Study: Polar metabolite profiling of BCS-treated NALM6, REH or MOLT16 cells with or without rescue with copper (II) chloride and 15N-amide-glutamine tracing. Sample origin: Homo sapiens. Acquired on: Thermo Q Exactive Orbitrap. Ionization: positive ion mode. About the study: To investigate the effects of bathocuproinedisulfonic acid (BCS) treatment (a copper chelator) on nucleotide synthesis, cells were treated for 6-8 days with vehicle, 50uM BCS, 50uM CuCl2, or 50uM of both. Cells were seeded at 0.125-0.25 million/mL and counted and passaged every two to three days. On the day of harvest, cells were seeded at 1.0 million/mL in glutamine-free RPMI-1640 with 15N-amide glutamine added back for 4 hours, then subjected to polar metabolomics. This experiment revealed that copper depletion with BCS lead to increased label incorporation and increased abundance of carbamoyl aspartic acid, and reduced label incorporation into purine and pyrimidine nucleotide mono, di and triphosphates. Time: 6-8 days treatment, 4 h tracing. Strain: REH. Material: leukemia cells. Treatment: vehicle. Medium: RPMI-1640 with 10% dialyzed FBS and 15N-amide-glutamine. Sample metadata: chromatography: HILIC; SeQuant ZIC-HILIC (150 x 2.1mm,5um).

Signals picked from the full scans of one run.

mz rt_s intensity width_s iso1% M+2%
178.159 184 1.2e5 13 - -
198.077 184 1.0e5 12 - -
127.106 186 1.4e5 16 - -
135.067 186 1.3e5 21 - -
300.200 186 1.3e5 19 - -
190.050 186 1.3e5 10 - -
84.064 186 9.8e4 12 - -
132.066 187 3.8e5 31 - -
172.061 187 1.8e5 18 - -
294.107 187 1.0e5 9 - -
340.112 189 8.5e5 32 - -
216.087 189 2.3e5 45 - -
123.075 189 1.2e5 10 - -
130.087 190 3.3e5 40 - -
304.299 190 2.9e5 41 - -
148.097 190 1.3e5 6 - -
266.113 192 2.1e5 56 - -
128.071 192 1.8e5 98 - -
126.055 193 4.2e5 32 - -
140.071 193 2.0e5 31 - -
303.070 193 1.4e5 12 - -
501.135 193 1.3e5 16 - -
414.113 193 1.3e5 12 - -
147.077 193 1.2e5 22 - -
196.108 194 2.4e5 59 - -
444.379 194 1.8e5 82 - -
254.113 194 1.6e5 26 - -
341.116 194 1.6e5 26 - -
191.093 194 1.3e5 28 - -
169.072 194 1.3e5 29 - -
102.091 194 1.1e5 10 - -
312.114 194 1.0e5 15 - -
157.109 194 9.6e4 13 - -
102.128 194 9.5e4 15 - -
120.056 194 9.4e4 16 - -
185.082 196 1.9e5 23 - -
207.124 196 1.7e5 73 - -
171.088 196 1.5e5 27 - -
184.085 196 1.5e5 26 - -
130.159 196 1.5e5 67 - -
187.072 196 1.3e5 23 - -
273.108 196 1.0e5 19 - -
139.087 197 5.7e5 22 - -
498.880 197 2.9e5 31 - -
163.133 197 1.2e5 31 - -
483.908 197 1.1e5 19 - -
149.095 197 1.0e5 12 - -
547.060 199 3.1e5 45 - -
134.081 199 1.2e5 10 - -
159.077 200 6.7e5 64 - -
99.075 200 6.5e5 28 - -
139.074 200 5.4e5 16 - -
86.084 200 2.3e5 34 - -
446.111 200 2.3e5 54 - -
243.112 200 2.1e5 13 - -
97.064 200 1.9e5 57 - -
443.092 200 1.6e5 26 - -
284.123 200 1.2e5 41 - -
207.074 202 7.1e5 15 - -
142.050 202 4.4e5 31 - -
329.097 202 3.8e5 25 - -
121.040 202 2.9e5 32 - -
262.091 202 2.8e5 44 - -
269.112 202 2.3e5 47 - -
316.065 202 2.1e5 56 - -
289.065 202 1.9e5 10 - -
721.503 202 1.7e5 56 - -
522.028 202 1.7e5 48 - -
163.112 202 1.1e5 28 - -
910.847 203 3.6e5 25 43 50
206.066 203 3.0e5 22 - -
327.117 203 2.8e5 59 - -
204.124 203 2.4e5 63 - -
328.063 203 2.3e5 18 - -
311.086 203 1.9e5 40 - -
222.098 203 1.8e5 31 - -
768.981 203 1.6e5 18 - -
302.105 203 1.4e5 22 - -
318.080 203 1.4e5 15 - -
123.100 203 1.3e5 41 - -
242.113 203 1.2e5 12 - -
123.041 203 1.2e5 10 - -
245.194 203 1.1e5 22 - -
72.044 203 9.2e4 19 - -
482.905 205 6.6e5 42 - -
165.066 205 4.1e5 36 - -
186.090 205 3.4e5 18 - -
185.085 205 3.3e5 23 - -
185.103 205 2.2e5 39 - -
169.061 205 1.8e5 65 - -
211.089 205 1.7e5 32 - -
219.057 205 1.1e5 15 - -
150.066 205 1.1e5 18 - -
474.009 206 5.7e5 28 23 -
594.041 206 4.1e5 20 26 -
152.071 206 4.0e5 18 - -
667.009 206 3.8e5 28 - -
193.078 206 2.8e5 20 - -
187.097 206 2.6e5 25 - -
461.358 206 2.5e5 42 - -
